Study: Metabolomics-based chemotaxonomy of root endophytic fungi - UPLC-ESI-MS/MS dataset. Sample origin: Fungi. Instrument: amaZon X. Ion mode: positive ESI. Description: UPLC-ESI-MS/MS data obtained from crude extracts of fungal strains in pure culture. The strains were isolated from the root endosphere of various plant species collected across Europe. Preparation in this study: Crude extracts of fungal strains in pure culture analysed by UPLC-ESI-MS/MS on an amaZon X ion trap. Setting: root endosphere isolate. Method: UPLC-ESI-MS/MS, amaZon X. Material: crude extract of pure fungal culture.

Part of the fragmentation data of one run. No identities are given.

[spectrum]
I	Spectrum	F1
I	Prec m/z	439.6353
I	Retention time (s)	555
mz[161.0581]=100
mz[279.1764]=17
mz[162.0778]=12
mz[280.1487]=6

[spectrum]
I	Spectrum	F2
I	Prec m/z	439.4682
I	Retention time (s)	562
mz[161.0990]=100
mz[421.2065]=25
mz[279.2339]=14
mz[420.2202]=10
mz[422.3278]=10
mz[162.1436]=8
mz[301.0804]=7
mz[423.3789]=6
mz[403.1830]=4
mz[299.0758]=4
mz[421.4748]=4
mz[410.6623]=4
mz[253.0872]=4
mz[393.2499]=4
mz[365.1601]=4
mz[261.1053]=3
mz[243.1013]=3
mz[334.0700]=3
mz[375.0974]=3

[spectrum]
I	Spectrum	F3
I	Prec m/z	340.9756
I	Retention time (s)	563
mz[155.0992]=100
mz[186.1984]=81
mz[200.1672]=45
mz[321.2151]=13
mz[323.1046]=11
mz[156.1364]=9
mz[295.1367]=8
mz[184.0930]=8
mz[254.0530]=7
mz[227.8661]=5
mz[322.0305]=5
mz[172.9704]=5
mz[153.9905]=4
mz[201.0632]=4
mz[296.9920]=4
mz[198.2005]=4
mz[211.1322]=4
mz[214.0217]=3
mz[303.1498]=3
mz[324.1814]=3
mz[313.2661]=3

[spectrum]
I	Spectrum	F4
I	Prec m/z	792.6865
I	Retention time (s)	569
mz[728.3322]=100
mz[729.2497]=51
mz[730.2527]=11

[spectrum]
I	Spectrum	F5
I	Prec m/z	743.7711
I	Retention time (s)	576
mz[713.2973]=100
mz[569.2019]=60
mz[714.3215]=42
mz[539.1757]=35
mz[551.1866]=18
mz[725.3192]=18
mz[570.1981]=16
mz[540.1649]=13
mz[567.2272]=12
mz[568.2210]=11
mz[509.1941]=10
mz[695.3132]=9
mz[683.3623]=8
mz[620.1069]=8
mz[581.1912]=7
mz[621.1662]=7
mz[395.0767]=7
mz[535.1913]=6
mz[541.0934]=6
mz[339.0314]=6
mz[715.3218]=6
mz[582.1560]=6

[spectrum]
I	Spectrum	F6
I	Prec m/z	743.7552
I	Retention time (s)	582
mz[713.3207]=100
mz[569.2070]=64
mz[714.3271]=56
mz[539.1586]=46
mz[551.1943]=21
mz[683.2844]=16
mz[435.3307]=16
mz[540.1904]=14
mz[725.3011]=14
mz[715.3593]=13
mz[570.1738]=12
mz[695.3335]=12
mz[509.2300]=11
mz[620.1921]=10
mz[537.1759]=9
mz[395.1278]=9
mz[541.1924]=9
mz[513.1890]=8
mz[567.1094]=8
mz[365.0254]=7
mz[483.1782]=6
mz[684.3511]=6

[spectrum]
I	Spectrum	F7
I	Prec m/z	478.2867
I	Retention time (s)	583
mz[337.2562]=100
mz[338.2197]=24
mz[460.2115]=19
mz[459.2523]=15
mz[416.3066]=14
mz[417.2428]=10
mz[461.1962]=8
mz[462.2175]=4
mz[405.1845]=3

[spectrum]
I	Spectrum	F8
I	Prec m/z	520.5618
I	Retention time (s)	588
mz[502.2997]=100
mz[503.3032]=32
mz[184.0415]=29
mz[504.3442]=5

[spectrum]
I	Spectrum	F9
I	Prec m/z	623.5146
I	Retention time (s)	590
mz[349.1066]=100
mz[469.1308]=50
mz[423.2147]=41
mz[595.0374]=35
mz[419.1636]=31
mz[604.9658]=26
mz[574.0262]=24
mz[606.1876]=24
mz[570.1738]=21
mz[581.1089]=21
mz[562.9683]=20
mz[299.0954]=19
mz[477.1362]=19
mz[577.0342]=15
mz[591.9573]=15
mz[495.2435]=14
mz[578.1676]=14
mz[551.2294]=14
mz[592.3055]=13
mz[554.0243]=13
mz[482.0417]=13
mz[605.1999]=12

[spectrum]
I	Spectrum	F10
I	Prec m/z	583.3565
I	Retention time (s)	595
mz[541.0520]=100
mz[565.0281]=55
mz[542.0061]=38
mz[566.0268]=19
mz[549.9736]=8
mz[523.1023]=8
mz[543.0099]=7
mz[567.0453]=4
mz[524.0513]=3

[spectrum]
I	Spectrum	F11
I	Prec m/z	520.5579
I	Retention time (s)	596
mz[502.3088]=100
mz[184.0455]=46
mz[503.2927]=41
mz[504.2516]=9
mz[501.1426]=7
mz[494.0690]=6
mz[448.2407]=6
mz[489.2129]=5
mz[332.9490]=5
mz[478.0741]=4
mz[484.2469]=4
mz[315.0576]=4
mz[476.2253]=4
mz[486.2585]=4
mz[465.1643]=4
mz[512.7722]=4
mz[483.2328]=4
mz[510.6607]=4
mz[479.8976]=4
mz[497.2126]=4
mz[421.2057]=3
mz[365.2753]=3

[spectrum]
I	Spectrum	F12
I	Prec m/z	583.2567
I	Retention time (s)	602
mz[375.1136]=100
mz[565.0322]=80
mz[541.0412]=79
mz[349.1398]=62
mz[376.1152]=33
mz[566.0759]=29
mz[551.0377]=26
mz[542.0556]=22
mz[350.1424]=16
mz[377.1751]=11
mz[351.1278]=9
mz[551.9570]=8
mz[523.0622]=8
mz[542.9952]=7
mz[567.0445]=6
mz[564.1394]=5
mz[299.1906]=5
mz[555.0384]=4
mz[509.0504]=4
mz[549.9463]=3

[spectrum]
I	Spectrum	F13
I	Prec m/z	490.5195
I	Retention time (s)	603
mz[472.2693]=100
mz[454.2977]=77
mz[473.2588]=29
mz[455.3016]=26
mz[436.2565]=13
mz[292.1596]=5
mz[437.2860]=5
mz[456.2972]=4
mz[474.2263]=3
mz[316.1228]=3

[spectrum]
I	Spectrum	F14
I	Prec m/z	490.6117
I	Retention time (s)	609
mz[472.2616]=100
mz[454.2820]=72
mz[455.2892]=38
mz[473.2505]=38
mz[436.2592]=16
mz[437.2728]=7
mz[456.3368]=6
mz[471.2276]=6
mz[292.0695]=5
mz[426.0256]=3

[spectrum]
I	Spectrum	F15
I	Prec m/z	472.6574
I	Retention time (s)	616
mz[454.2779]=100
mz[455.2743]=33
mz[440.2745]=18
mz[456.2134]=15
mz[316.0944]=9
mz[342.1844]=6
mz[453.2122]=6
mz[216.1181]=6
mz[441.2058]=5
mz[291.0774]=4
mz[437.1940]=3

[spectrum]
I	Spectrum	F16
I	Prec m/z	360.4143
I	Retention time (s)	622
mz[342.1664]=100
mz[332.1840]=35
mz[343.1487]=21
mz[175.1352]=14
mz[177.1816]=8
mz[333.1849]=6
mz[186.0363]=6
mz[156.0598]=4
mz[288.1657]=4
mz[205.1497]=3

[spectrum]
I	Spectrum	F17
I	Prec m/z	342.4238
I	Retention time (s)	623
mz[288.1087]=100
mz[300.1126]=65
mz[286.1248]=22
mz[213.1558]=22
mz[283.1050]=22
mz[289.1292]=14
mz[173.1700]=13
mz[324.1801]=11
mz[301.0986]=11
mz[274.0992]=10
mz[246.0836]=10
mz[187.1523]=9
mz[170.1035]=9
mz[255.1616]=9
mz[312.1088]=8
mz[281.1548]=8
mz[253.1886]=8
mz[227.1981]=8
mz[279.1283]=7
mz[272.1283]=7
mz[130.1062]=6
mz[224.0997]=6

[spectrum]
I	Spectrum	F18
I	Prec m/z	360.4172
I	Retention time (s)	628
mz[342.1670]=100
mz[332.1922]=36
mz[343.1534]=24
mz[175.1464]=16
mz[177.1840]=7
mz[333.2113]=5
mz[186.0482]=4
mz[205.1468]=3
mz[130.0384]=3
mz[156.0266]=3

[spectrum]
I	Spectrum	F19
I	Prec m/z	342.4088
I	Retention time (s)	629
mz[288.1623]=100
mz[300.1259]=57
mz[213.1449]=26
mz[286.0991]=22
mz[283.0873]=15
mz[187.1125]=13
mz[312.1626]=12
mz[274.1243]=12
mz[301.1472]=11
mz[289.1058]=11
mz[324.1479]=10
mz[173.0984]=10
mz[234.0575]=9
mz[255.2314]=9
mz[227.1673]=7
mz[272.1487]=7
mz[253.1225]=7
mz[246.0795]=6
mz[224.0586]=6
mz[314.1174]=6
mz[297.2185]=6
mz[170.0318]=6

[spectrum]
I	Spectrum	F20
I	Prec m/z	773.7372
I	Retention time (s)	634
mz[742.2629]=100
mz[743.2604]=69
mz[609.1207]=23
mz[744.2085]=17
mz[610.0891]=16
mz[416.1718]=15
mz[713.2719]=14
mz[413.1082]=11
mz[754.2014]=10
mz[414.0849]=10
mz[752.4952]=9
mz[714.2687]=8
mz[599.1552]=8
mz[753.4510]=8
mz[745.2582]=7
mz[755.2336]=7
mz[611.1068]=7
mz[598.2063]=7
mz[725.2362]=6
mz[415.1436]=5
mz[724.2518]=5
mz[741.3514]=5

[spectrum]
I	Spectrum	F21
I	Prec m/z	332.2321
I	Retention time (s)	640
mz[312.2070]=100
mz[230.1071]=27
mz[240.2639]=21
mz[313.2083]=20
mz[242.1377]=16
mz[256.1577]=14
mz[137.1388]=10
mz[216.1042]=8
mz[231.1316]=7
mz[287.1047]=6
mz[176.0969]=6
mz[294.1998]=5
mz[244.0867]=5
mz[177.1673]=4
mz[295.1710]=3

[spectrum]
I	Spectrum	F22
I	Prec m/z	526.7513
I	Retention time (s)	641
mz[393.3004]=100
mz[485.0315]=52
mz[379.0469]=30
mz[394.2858]=28
mz[368.3469]=26
mz[483.0319]=26
mz[391.0107]=19
mz[509.3874]=17
mz[469.0246]=13
mz[501.0907]=12
mz[486.0254]=11
mz[471.0336]=8
mz[269.1746]=7
mz[470.0207]=6
mz[484.0830]=6
mz[451.9563]=6
mz[511.0597]=5
mz[395.3505]=5
mz[376.9973]=5
mz[173.0334]=5
mz[271.2539]=4
mz[507.2457]=4

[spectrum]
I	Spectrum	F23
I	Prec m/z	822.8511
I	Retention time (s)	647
mz[661.2483]=100
mz[384.1293]=88
mz[645.2606]=46
mz[400.1619]=40
mz[561.1368]=30
mz[662.1793]=28
mz[545.2064]=21
mz[266.0791]=15
mz[646.1845]=13
mz[385.0917]=11
mz[663.2499]=9
mz[282.0468]=8
mz[401.1525]=7
mz[563.1946]=6
mz[562.1633]=6
mz[546.2902]=5
mz[402.1786]=5
mz[385.2818]=3

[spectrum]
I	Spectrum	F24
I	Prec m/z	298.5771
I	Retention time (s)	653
mz[279.1184]=100
mz[261.2411]=24
mz[270.2723]=24
mz[281.1990]=22
mz[219.1781]=18
mz[159.1156]=17
mz[215.1461]=12
mz[279.9913]=10
mz[149.1768]=10
mz[263.2398]=9
mz[280.2773]=8
mz[245.1778]=8
mz[197.1781]=7
mz[176.9897]=4
mz[213.1444]=3
mz[243.0837]=3
mz[270.0205]=3

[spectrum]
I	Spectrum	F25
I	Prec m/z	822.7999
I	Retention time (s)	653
mz[764.3019]=100
mz[663.2107]=57
mz[765.2774]=43
mz[661.2800]=40
mz[400.1233]=17
mz[384.1634]=14
mz[645.2615]=13
mz[662.2882]=10
mz[599.2474]=9
mz[563.1724]=8
mz[766.2409]=8
mz[603.1749]=6
mz[561.1541]=6
mz[562.2167]=5
mz[743.5160]=5
mz[604.2408]=5
mz[545.2595]=5
mz[402.1931]=5
mz[646.2339]=5
mz[737.3275]=4
mz[803.3359]=4
mz[736.2490]=4

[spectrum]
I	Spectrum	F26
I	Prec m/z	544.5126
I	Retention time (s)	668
mz[377.2957]=100
mz[378.2844]=22
mz[393.2775]=15
mz[411.2677]=14
mz[175.0529]=11
mz[195.0986]=6
mz[251.1369]=6
mz[199.0945]=4
mz[211.1650]=4
mz[215.1478]=4
mz[375.2133]=3

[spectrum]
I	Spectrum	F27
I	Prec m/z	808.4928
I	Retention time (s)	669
mz[764.3091]=100
mz[647.1758]=93
mz[765.2864]=41
mz[386.1167]=38
mz[384.1147]=31
mz[648.2048]=22
mz[563.2049]=22
mz[266.1195]=13
mz[463.2606]=12
mz[548.2095]=10
mz[404.1076]=10
mz[603.2295]=10
mz[385.1620]=9
mz[284.0796]=8
mz[649.2480]=7
mz[766.2703]=6
mz[736.2673]=6
mz[545.2148]=6
mz[546.1337]=6
mz[365.0317]=5
mz[535.0555]=5
mz[302.0891]=5

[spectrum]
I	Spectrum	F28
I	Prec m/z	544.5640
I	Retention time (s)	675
mz[377.2778]=100
mz[378.2939]=29
mz[411.2734]=18
mz[393.2520]=16
mz[175.0937]=12
mz[510.1818]=9
mz[173.0442]=6
mz[394.2065]=5
mz[412.2830]=4
mz[527.3374]=4
mz[526.2417]=4
mz[197.0070]=3
mz[375.3783]=3
mz[525.9996]=3
mz[253.0526]=3
mz[171.0945]=3

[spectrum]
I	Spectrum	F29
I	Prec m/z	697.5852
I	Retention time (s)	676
mz[435.2376]=100
mz[453.2392]=73
mz[436.2812]=29
mz[679.3030]=16
mz[423.2984]=13
mz[454.2614]=11
mz[405.2879]=11
mz[667.3268]=8
mz[417.2963]=8
mz[393.2525]=6
mz[678.2114]=5
mz[399.2144]=5
mz[406.2662]=4
mz[680.1726]=4
mz[377.3445]=4
mz[662.4594]=4
mz[418.2909]=4
mz[424.1630]=3
mz[677.2964]=3
mz[341.2538]=3

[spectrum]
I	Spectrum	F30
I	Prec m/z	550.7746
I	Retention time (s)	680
mz[236.0401]=100
mz[294.1193]=25
mz[236.9971]=16
mz[533.1556]=16
mz[534.3265]=12
mz[504.3823]=11
mz[532.3219]=10
mz[238.0759]=10
mz[295.1155]=9
mz[448.3170]=8
mz[154.0508]=7
mz[465.2030]=7
mz[377.2648]=6
mz[343.1654]=6
mz[393.1124]=5
mz[405.2367]=5
mz[513.3438]=5
mz[190.1544]=4
mz[523.4087]=4
mz[491.1839]=4
mz[387.1767]=4
mz[502.0358]=4
